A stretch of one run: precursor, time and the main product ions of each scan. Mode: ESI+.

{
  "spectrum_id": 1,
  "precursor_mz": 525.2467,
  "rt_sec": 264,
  "Mz": [407.212, 212.220, 136.050, 408.217, 233.075, 171.056, 213.222, 250.104, 278.099, 409.217, 119.021, 70.030, 116.042, 189.069, 102.026, 157.038, 137.055, 363.186, 147.019, 84.012, 261.075, 313.279, 87.023, 368.285, 202.064, 129.074, 161.071, 199.053, 217.062, 237.206, 205.082, 320.115, 254.097, 143.057, 127.060, 268.254],
  "ab": [100, 59, 46, 31, 10, 10, 7, 7, 7, 7, 6, 6, 6, 6, 6, 6, 6, 5, 5, 5, 5, 5, 4, 4, 4, 4, 4, 3, 3, 3, 3, 3, 3, 3, 3, 3]
}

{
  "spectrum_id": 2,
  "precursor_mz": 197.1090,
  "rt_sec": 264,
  "Mz": [154.050, 98.029, 169.112, 70.031, 197.110, 124.086, 141.115, 153.040, 98.944, 100.045, 134.036, 152.041, 153.114, 151.037, 99.035, 150.946, 82.949, 161.081, 72.045],
  "ab": [100, 53, 39, 32, 31, 30, 18, 16, 11, 9, 8, 8, 6, 6, 5, 5, 5, 5, 4]
}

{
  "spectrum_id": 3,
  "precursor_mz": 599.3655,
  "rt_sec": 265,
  "Mz": [299.246, 182.096, 599.366, 300.248, 84.048, 129.076, 136.087, 239.127, 301.104, 157.079, 267.124, 221.118, 164.084, 407.211, 283.091, 211.129, 183.099, 215.126, 197.114, 145.076, 375.147, 169.079, 581.351, 284.149, 186.095, 120.055, 225.110, 582.347, 204.106, 171.057, 143.059, 171.096, 206.099, 266.065, 129.044, 234.098],
  "ab": [100, 40, 30, 20, 15, 13, 11, 9, 8, 7, 6, 6, 6, 5, 5, 5, 5, 5, 4, 4, 4, 4, 4, 4, 4, 3, 3, 3, 3, 3, 3, 3, 3, 3, 3, 3]
}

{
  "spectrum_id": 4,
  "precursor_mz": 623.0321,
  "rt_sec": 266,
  "Mz": [540.004, 623.032, 477.985, 558.015, 393.964, 475.989, 455.982, 413.971, 415.966, 331.944, 541.006, 351.951, 289.931, 457.979, 353.948, 269.924, 290.916, 287.936, 373.957, 291.926, 125.965, 333.939, 395.962, 391.967, 311.937, 329.949],
  "ab": [100, 85, 41, 32, 26, 25, 21, 15, 14, 12, 10, 9, 8, 6, 5, 5, 5, 5, 5, 5, 4, 4, 4, 4, 4, 4]
}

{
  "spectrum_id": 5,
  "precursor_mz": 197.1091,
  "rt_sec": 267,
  "Mz": [154.050, 98.029, 124.084, 197.109, 70.030, 169.110, 153.045, 141.112, 98.945, 137.044, 126.052, 195.092, 72.048, 100.047, 180.080, 155.055, 92.989, 181.088, 124.991, 125.089],
  "ab": [100, 43, 26, 26, 23, 22, 19, 11, 10, 9, 8, 8, 7, 5, 5, 5, 5, 4, 4, 4]
}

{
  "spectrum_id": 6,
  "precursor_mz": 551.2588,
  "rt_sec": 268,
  "Mz": [551.258, 542.253, 542.754, 529.246, 543.254, 533.745, 533.247, 529.747, 520.239, 537.260, 536.253, 536.753, 520.737, 527.745, 549.374, 527.249, 534.247, 472.739, 543.753, 537.759, 528.251, 511.732, 530.248, 521.238, 528.748, 136.049, 524.739, 514.238, 497.727, 506.239, 226.237, 511.231, 519.746, 515.244, 473.234, 229.136],
  "ab": [100, 28, 22, 12, 11, 8, 8, 7, 6, 6, 5, 5, 5, 5, 5, 4, 4, 3, 3, 3, 3, 3, 2, 2, 2, 2, 2, 2, 2, 2, 2, 2, 2, 2, 2, 2]
}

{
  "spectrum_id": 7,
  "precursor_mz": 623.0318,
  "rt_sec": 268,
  "Mz": [540.004, 623.031, 477.985, 558.014, 393.963, 475.990, 455.983, 413.970, 415.966, 331.945, 541.006, 351.951, 289.931, 457.980, 353.947, 287.936, 395.960, 290.915, 291.926, 333.940, 329.949],
  "ab": [100, 91, 40, 32, 23, 22, 20, 14, 14, 11, 10, 9, 8, 6, 5, 4, 4, 4, 4, 4, 4]
}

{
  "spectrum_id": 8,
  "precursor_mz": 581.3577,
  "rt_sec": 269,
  "Mz": [182.097, 251.128, 223.131, 209.114, 432.248, 136.087, 183.099, 145.077, 143.061, 181.081, 157.078, 164.084, 234.096, 252.131, 171.095, 449.275, 131.059, 233.116, 433.251, 195.097, 268.156, 119.058, 155.062, 169.079, 224.134, 174.070, 162.069, 260.114, 286.132, 209.078, 197.113, 207.099, 159.094, 210.118, 133.075, 212.089],
  "ab": [100, 47, 36, 29, 22, 20, 19, 18, 16, 14, 14, 13, 12, 12, 12, 11, 10, 10, 10, 10, 9, 9, 9, 9, 9, 9, 8, 8, 8, 7, 7, 7, 7, 7, 7, 6]
}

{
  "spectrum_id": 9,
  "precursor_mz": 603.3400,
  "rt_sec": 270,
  "Mz": [603.340, 380.212, 511.275, 288.145, 381.214, 512.279, 330.158, 182.097, 585.329, 414.189, 328.113, 204.081, 422.223, 378.233, 396.177, 346.123, 251.128, 289.147, 280.074, 586.333, 223.130, 310.099, 254.093, 382.222, 209.113, 236.080, 432.197, 286.164, 331.160, 136.087, 415.193, 298.085, 183.098, 164.084, 423.229, 559.350],
  "ab": [100, 69, 39, 24, 21, 15, 13, 12, 9, 9, 8, 7, 7, 7, 7, 6, 5, 5, 5, 4, 4, 4, 4, 4, 4, 4, 3, 3, 3, 3, 3, 3, 3, 3, 3, 3]
}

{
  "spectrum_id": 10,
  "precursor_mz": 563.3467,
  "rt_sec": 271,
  "Mz": [182.097, 251.128, 223.131, 432.248, 209.114, 143.061, 183.098, 145.077, 136.087, 157.078, 234.096, 181.081, 131.059, 252.130, 171.095, 155.062, 164.084, 119.058, 195.097, 174.069, 449.274, 169.079, 233.117, 159.093, 162.069, 188.085, 260.113, 105.041, 129.043, 433.251, 207.098, 286.131, 160.053, 214.105, 197.113, 212.089],
  "ab": [100, 52, 47, 35, 32, 26, 26, 25, 21, 20, 20, 19, 17, 16, 16, 14, 14, 13, 13, 13, 13, 13, 13, 12, 12, 11, 11, 11, 11, 11, 10, 10, 10, 10, 10, 10]
}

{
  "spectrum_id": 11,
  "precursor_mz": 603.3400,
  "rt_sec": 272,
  "Mz": [603.339, 380.212, 511.275, 382.227, 288.144, 381.215, 182.097, 512.280, 330.159, 414.189, 422.224, 585.326, 204.082, 328.113, 310.100, 396.176, 280.072, 378.232, 251.129, 346.124, 383.230, 424.241, 236.079, 289.147, 223.131, 432.246, 586.335, 298.085, 209.115, 157.078, 254.090, 331.159, 300.116, 587.340, 262.060, 234.096],
  "ab": [100, 75, 34, 26, 23, 22, 16, 12, 11, 10, 10, 10, 9, 8, 7, 7, 7, 6, 6, 6, 5, 5, 5, 5, 5, 4, 4, 4, 4, 4, 3, 3, 3, 3, 3, 3]
}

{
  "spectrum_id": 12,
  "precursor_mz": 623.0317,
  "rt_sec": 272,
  "Mz": [540.004, 623.032, 477.985, 558.015, 393.964, 455.982, 475.990, 413.970, 415.966, 331.944, 541.005, 351.951, 289.930, 457.976, 333.940, 287.935, 373.956, 291.927, 395.959, 290.915, 269.924, 125.965],
  "ab": [100, 87, 39, 30, 24, 21, 21, 15, 13, 12, 10, 8, 7, 6, 5, 5, 4, 4, 4, 4, 4, 4]
}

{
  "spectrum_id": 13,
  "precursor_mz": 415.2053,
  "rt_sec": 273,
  "Mz": [119.058, 135.055, 120.061, 107.057, 91.023, 117.043, 133.041],
  "ab": [100, 15, 15, 11, 4, 3, 2]
}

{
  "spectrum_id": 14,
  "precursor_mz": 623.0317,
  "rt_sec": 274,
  "Mz": [540.004, 623.032, 477.985, 558.014, 393.964, 475.989, 455.982, 413.970, 415.966, 331.945, 541.006, 351.952, 289.932, 457.978, 329.948, 333.939, 269.923, 373.956, 311.936, 395.959, 353.947, 287.935],
  "ab": [100, 86, 40, 33, 23, 23, 19, 14, 14, 12, 9, 9, 6, 6, 4, 4, 4, 4, 4, 4, 4, 4]
}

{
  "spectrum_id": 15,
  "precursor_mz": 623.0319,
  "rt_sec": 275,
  "Mz": [540.004, 623.031, 477.985, 558.015, 393.963, 475.990, 455.982, 413.971, 415.966, 331.944, 541.006, 351.951, 289.931, 457.978, 269.923, 287.936, 373.956, 333.940, 329.949],
  "ab": [100, 88, 37, 31, 22, 20, 19, 14, 13, 12, 11, 9, 6, 6, 5, 5, 4, 4, 4]
}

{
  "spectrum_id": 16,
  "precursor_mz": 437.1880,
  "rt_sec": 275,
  "Mz": [437.188, 397.173, 415.184, 398.178, 303.109, 375.190, 416.189, 358.187, 435.261, 421.184, 399.173, 120.055, 229.134, 110.044, 376.193, 304.110, 211.058, 70.028, 105.040, 133.075, 343.158],
  "ab": [100, 27, 6, 6, 3, 2, 2, 1, 1, 1, 1, 1, 1, 1, 1, 1, 1, 1, 1, 1, 1]
}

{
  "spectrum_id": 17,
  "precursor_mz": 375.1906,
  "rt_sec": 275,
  "Mz": [375.191, 358.187, 343.163, 359.191, 211.061, 344.167, 319.126, 179.032, 302.122, 360.188, 154.993, 195.064, 345.163, 287.099, 212.064, 320.128, 194.056],
  "ab": [100, 98, 62, 28, 19, 17, 11, 8, 7, 6, 5, 4, 4, 3, 3, 3, 2]
}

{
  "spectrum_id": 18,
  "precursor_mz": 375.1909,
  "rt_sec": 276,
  "Mz": [358.187, 375.191, 343.163, 359.190, 344.166, 211.060, 319.125, 179.032, 302.122, 360.188, 154.993, 195.064, 345.163, 287.098, 212.065, 194.057, 315.131, 138.997, 126.995, 320.130],
  "ab": [100, 89, 73, 28, 20, 19, 10, 10, 8, 7, 5, 5, 4, 4, 3, 3, 3, 2, 2, 2]
}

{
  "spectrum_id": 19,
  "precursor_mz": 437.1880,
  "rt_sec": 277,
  "Mz": [299.247, 437.188, 397.174, 300.249, 398.175, 415.182, 95.055, 243.216, 375.192, 120.053, 268.250, 129.076, 137.108, 149.108, 207.192, 435.269, 110.043, 109.072, 189.144, 303.108, 85.068, 151.122, 83.052, 203.160, 229.139, 97.069, 228.036, 147.093],
  "ab": [100, 86, 40, 14, 10, 8, 6, 6, 5, 4, 4, 3, 3, 3, 3, 3, 3, 3, 3, 3, 3, 2, 2, 2, 2, 2, 2, 2]
}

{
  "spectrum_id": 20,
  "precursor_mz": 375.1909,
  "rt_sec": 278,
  "Mz": [358.187, 375.190, 343.163, 359.191, 344.166, 211.061, 319.126, 179.032, 360.187, 302.122, 195.064, 154.992, 345.164, 287.097, 320.128, 212.064, 126.994, 315.129, 138.997, 194.057],
  "ab": [100, 99, 71, 28, 21, 20, 12, 9, 7, 7, 5, 5, 4, 4, 3, 3, 3, 2, 2, 2]
}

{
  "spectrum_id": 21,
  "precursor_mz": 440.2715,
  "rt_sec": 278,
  "Mz": [299.246, 300.249, 397.174, 243.216, 268.249, 95.055, 109.072, 415.183, 85.069, 81.037, 261.227, 123.091, 137.107, 301.253, 398.174, 269.252, 83.053],
  "ab": [100, 25, 17, 8, 7, 6, 4, 4, 4, 3, 3, 3, 3, 3, 3, 2, 2]
}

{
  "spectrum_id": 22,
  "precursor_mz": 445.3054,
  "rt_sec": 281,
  "Mz": [145.077, 105.040, 183.096, 445.303, 185.112, 131.059, 157.077, 171.096, 119.058, 197.114, 159.094, 133.075, 195.096, 169.079, 107.056, 235.132, 143.061, 147.093, 211.130, 223.131, 173.112, 209.116, 155.062, 181.081, 91.023, 93.039, 249.149, 221.114, 95.056, 109.072, 237.147, 207.100, 161.110, 121.074, 117.042, 146.082],
  "ab": [100, 89, 74, 69, 68, 65, 61, 58, 58, 57, 54, 53, 51, 51, 46, 44, 41, 39, 37, 36, 35, 35, 33, 33, 32, 31, 31, 29, 29, 27, 27, 26, 25, 24, 24, 24]
}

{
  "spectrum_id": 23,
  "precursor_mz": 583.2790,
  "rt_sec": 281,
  "Mz": [485.299, 486.302, 487.305, 441.308, 182.097, 442.311, 558.013, 110.043, 251.128, 143.060, 197.116, 70.030, 209.114, 263.126, 131.060, 467.285, 155.061, 223.130, 234.096, 226.138, 183.099, 199.090, 211.124, 145.077, 253.146, 135.054],
  "ab": [100, 42, 10, 9, 9, 6, 6, 4, 4, 3, 3, 3, 3, 3, 3, 3, 2, 2, 2, 2, 2, 2, 2, 2, 2, 2]
}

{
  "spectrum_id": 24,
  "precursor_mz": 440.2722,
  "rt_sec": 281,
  "Mz": [299.246, 300.249, 268.250, 95.055, 269.252, 154.986, 301.252, 243.215, 109.072, 98.954],
  "ab": [100, 23, 11, 4, 3, 3, 3, 2, 2, 2]
}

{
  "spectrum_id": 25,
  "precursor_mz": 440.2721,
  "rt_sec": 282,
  "Mz": [299.246, 300.249, 268.250, 154.987, 269.251, 95.055, 145.076, 105.041, 119.057, 97.070, 301.253, 98.954, 109.072, 81.036, 93.039, 173.000],
  "ab": [100, 23, 15, 5, 4, 4, 3, 3, 3, 3, 3, 2, 2, 2, 2, 2]
}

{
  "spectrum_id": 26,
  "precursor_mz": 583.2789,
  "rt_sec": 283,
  "Mz": [485.298, 486.301, 441.307, 487.305, 442.309, 182.097, 423.293, 558.014],
  "ab": [100, 43, 12, 7, 4, 4, 2, 2]
}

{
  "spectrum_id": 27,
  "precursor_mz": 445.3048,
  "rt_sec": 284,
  "Mz": [145.077, 131.059, 157.077, 197.114, 185.112, 159.093, 171.095, 119.058, 133.075, 445.306, 105.040, 183.095, 143.061, 169.080, 155.062, 147.093, 223.131, 195.097, 211.130, 199.129, 107.056, 93.038, 181.081, 235.130, 91.023, 209.113, 117.041, 221.114, 173.111, 239.164, 95.054, 237.148, 121.073, 207.098, 177.071, 187.128],
  "ab": [100, 68, 57, 56, 55, 55, 54, 54, 54, 51, 51, 51, 49, 40, 39, 38, 37, 36, 36, 36, 31, 26, 26, 26, 25, 24, 24, 24, 23, 23, 22, 20, 20, 19, 18, 18]
}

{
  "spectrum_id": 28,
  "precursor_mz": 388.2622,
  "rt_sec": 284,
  "Mz": [130.023, 148.036, 84.012, 102.026, 131.028, 135.092, 121.075, 148.990, 149.109, 293.043, 315.171, 340.156, 97.071, 228.042, 95.055, 317.189, 311.049, 93.039, 130.977, 149.039, 218.999, 109.072, 297.164, 103.030, 84.996, 167.000, 107.057, 69.034, 120.053],
  "ab": [100, 76, 48, 34, 8, 7, 7, 6, 6, 6, 6, 6, 5, 4, 4, 4, 4, 4, 3, 3, 3, 3, 3, 3, 3, 3, 3, 3, 2]
}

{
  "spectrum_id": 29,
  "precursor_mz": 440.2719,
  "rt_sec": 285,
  "Mz": [299.246, 300.250, 268.251, 145.076, 95.054, 154.986, 269.250, 105.041, 143.060, 301.253, 109.071, 195.096, 98.953, 131.059, 183.095, 159.096, 137.107, 169.077, 123.089],
  "ab": [100, 23, 12, 5, 4, 4, 3, 3, 3, 3, 3, 3, 3, 2, 2, 2, 2, 2, 2]
}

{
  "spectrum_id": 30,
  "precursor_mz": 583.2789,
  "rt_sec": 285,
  "Mz": [485.299, 486.302, 558.014, 487.301, 182.095, 441.309, 70.030, 129.075, 209.113, 145.076, 155.063, 442.309, 223.130, 136.049, 143.058, 251.126, 171.056, 84.049, 105.040, 263.123, 286.131, 224.132, 86.065, 171.100, 169.113, 455.267, 240.117, 437.182, 373.229, 423.291, 268.134, 266.165, 131.061, 389.206, 130.979, 185.075],
  "ab": [100, 45, 14, 11, 11, 11, 6, 6, 6, 5, 4, 4, 4, 3, 3, 3, 3, 3, 3, 3, 3, 3, 3, 3, 3, 2, 2, 2, 2, 2, 2, 2, 2, 2, 2, 2]
}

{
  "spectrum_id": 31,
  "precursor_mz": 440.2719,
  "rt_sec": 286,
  "Mz": [299.246, 300.251, 268.250, 154.986, 93.039, 95.055, 145.080, 109.070, 269.256, 131.060, 171.096, 211.129, 119.058, 173.000, 229.140, 155.062, 438.191, 159.094, 169.082, 281.200, 437.190, 123.089, 183.097, 98.954, 195.098, 197.112, 107.057, 173.110, 91.022, 85.069, 209.112, 133.075, 157.079, 199.128, 251.166, 135.092],
  "ab": [100, 25, 21, 9, 7, 6, 5, 5, 4, 4, 4, 4, 4, 3, 3, 3, 3, 3, 3, 3, 3, 3, 3, 3, 3, 3, 3, 3, 3, 2, 2, 2, 2, 2, 2, 2]
}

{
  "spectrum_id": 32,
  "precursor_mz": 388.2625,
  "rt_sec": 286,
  "Mz": [130.024, 148.036, 84.012, 102.025, 135.090, 95.055, 131.027, 149.038, 83.053, 97.071, 130.976, 148.994, 123.090, 149.107, 81.037, 103.027, 111.087, 120.052, 121.074, 109.071, 299.170, 93.041, 132.027, 219.033, 69.035, 335.203, 300.184, 96.997, 223.188, 228.042, 136.909],
  "ab": [100, 81, 41, 31, 8, 7, 7, 6, 5, 5, 5, 4, 4, 4, 4, 4, 4, 3, 3, 3, 3, 3, 3, 3, 2, 2, 2, 2, 2, 2, 2]
}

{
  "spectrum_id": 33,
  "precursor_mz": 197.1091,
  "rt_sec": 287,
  "Mz": [154.050, 197.109, 70.030, 124.085, 98.030, 105.004, 169.110, 111.999, 91.022, 72.046, 100.045, 141.112, 77.004, 153.041, 119.023, 124.989, 106.978, 171.120, 126.053, 134.069, 116.956],
  "ab": [100, 43, 42, 38, 35, 31, 23, 20, 16, 14, 14, 14, 12, 11, 8, 8, 6, 5, 5, 5, 5]
}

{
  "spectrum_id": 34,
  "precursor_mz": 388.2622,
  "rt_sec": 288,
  "Mz": [148.036, 130.024, 102.026, 84.011, 130.975, 97.070, 131.026, 149.039, 228.961, 148.989, 130.062, 158.971, 84.048, 69.035, 105.039, 95.018, 166.067, 81.036, 129.076, 110.043, 109.073, 120.052, 121.073, 173.107, 111.088],
  "ab": [100, 94, 50, 48, 12, 12, 12, 11, 10, 10, 9, 8, 8, 8, 8, 7, 7, 7, 7, 6, 6, 6, 5, 5, 5]
}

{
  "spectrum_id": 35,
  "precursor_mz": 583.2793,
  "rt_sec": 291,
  "Mz": [485.297, 486.301, 441.307, 487.306, 558.015, 371.225, 423.295, 145.078, 442.308, 182.099, 467.285, 70.029, 120.053, 107.055, 159.093, 171.056, 197.111, 483.281, 133.077, 129.076, 437.189, 226.143, 424.303, 209.113],
  "ab": [100, 42, 11, 7, 7, 7, 5, 5, 4, 4, 3, 3, 3, 3, 3, 3, 3, 3, 2, 2, 2, 2, 2, 2]
}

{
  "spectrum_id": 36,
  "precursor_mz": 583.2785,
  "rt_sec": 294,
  "Mz": [485.298, 486.303, 558.011, 487.303, 483.282, 70.030, 182.098, 86.063, 129.078, 155.056, 475.987, 131.059, 441.305, 136.090, 371.219, 467.289, 370.162, 115.058, 212.182, 263.123, 110.042, 245.173, 102.024, 164.083, 251.127, 183.128, 209.114, 171.058, 143.058, 215.103, 342.217, 581.236, 169.080, 198.109, 311.184, 201.102],
  "ab": [100, 36, 16, 9, 8, 7, 6, 6, 5, 5, 5, 5, 5, 5, 5, 5, 4, 4, 4, 4, 4, 4, 4, 3, 3, 3, 3, 3, 3, 3, 3, 3, 3, 3, 3, 3]
}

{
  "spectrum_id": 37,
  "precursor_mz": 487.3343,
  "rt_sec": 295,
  "Mz": [102.025, 226.200, 84.012, 328.236, 243.118, 132.075, 197.108, 227.205, 209.171, 86.065, 356.236, 191.160, 310.229, 103.027, 229.135, 311.228, 198.110, 313.268, 95.054, 331.206, 136.052, 129.077, 167.000, 97.071, 135.092, 139.088, 149.110, 171.057, 411.165, 116.040, 84.996, 130.026, 133.077, 244.209, 100.045, 143.091],
  "ab": [100, 50, 36, 18, 18, 17, 16, 15, 13, 10, 8, 8, 7, 7, 5, 5, 4, 4, 4, 4, 3, 3, 3, 3, 3, 3, 3, 3, 3, 3, 3, 3, 3, 3, 3, 3]
}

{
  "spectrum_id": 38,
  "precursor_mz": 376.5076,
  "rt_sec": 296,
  "Mz": [255.216, 130.975, 148.989, 256.222, 223.032, 320.245, 318.233, 374.316, 112.965, 129.076, 120.055, 166.998, 224.037, 109.074, 156.058, 166.957, 95.056],
  "ab": [100, 19, 16, 14, 14, 14, 13, 12, 7, 6, 4, 4, 4, 4, 4, 3, 3]
}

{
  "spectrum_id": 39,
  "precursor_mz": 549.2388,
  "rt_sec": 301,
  "Mz": [475.201, 476.206, 419.174, 547.360, 457.188, 493.208, 547.217, 437.184, 229.139, 458.192, 494.208, 86.028, 130.976, 183.128, 70.029, 477.199, 494.001, 546.342, 383.151, 167.003, 401.155, 129.074, 127.059, 211.128, 86.065, 459.178, 495.209, 326.204, 420.175, 244.113],
  "ab": [100, 35, 31, 31, 29, 23, 16, 13, 12, 10, 10, 9, 9, 8, 8, 7, 7, 7, 6, 6, 6, 6, 6, 5, 5, 5, 5, 4, 4, 4]
}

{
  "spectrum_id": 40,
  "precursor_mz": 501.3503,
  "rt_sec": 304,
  "Mz": [102.025, 240.216, 84.012, 342.252, 243.121, 132.075, 86.064, 197.108, 283.251, 223.188, 103.028, 241.221, 343.258, 205.176, 130.023, 370.250, 324.245, 259.233, 258.230, 149.109, 325.247, 84.996, 135.091, 70.030, 85.017, 284.253, 121.075, 371.247, 125.069, 499.287, 129.040, 109.070, 475.195, 107.056],
  "ab": [100, 46, 42, 16, 16, 14, 13, 11, 8, 8, 7, 7, 7, 6, 6, 5, 5, 3, 3, 3, 3, 3, 2, 2, 2, 2, 2, 2, 2, 2, 2, 2, 2, 2]
}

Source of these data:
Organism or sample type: Micrococcus sp.
Mass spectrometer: impact HD
Sample: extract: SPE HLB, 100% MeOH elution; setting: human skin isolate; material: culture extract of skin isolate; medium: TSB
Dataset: Human Skin Microbiome Isolates
Repository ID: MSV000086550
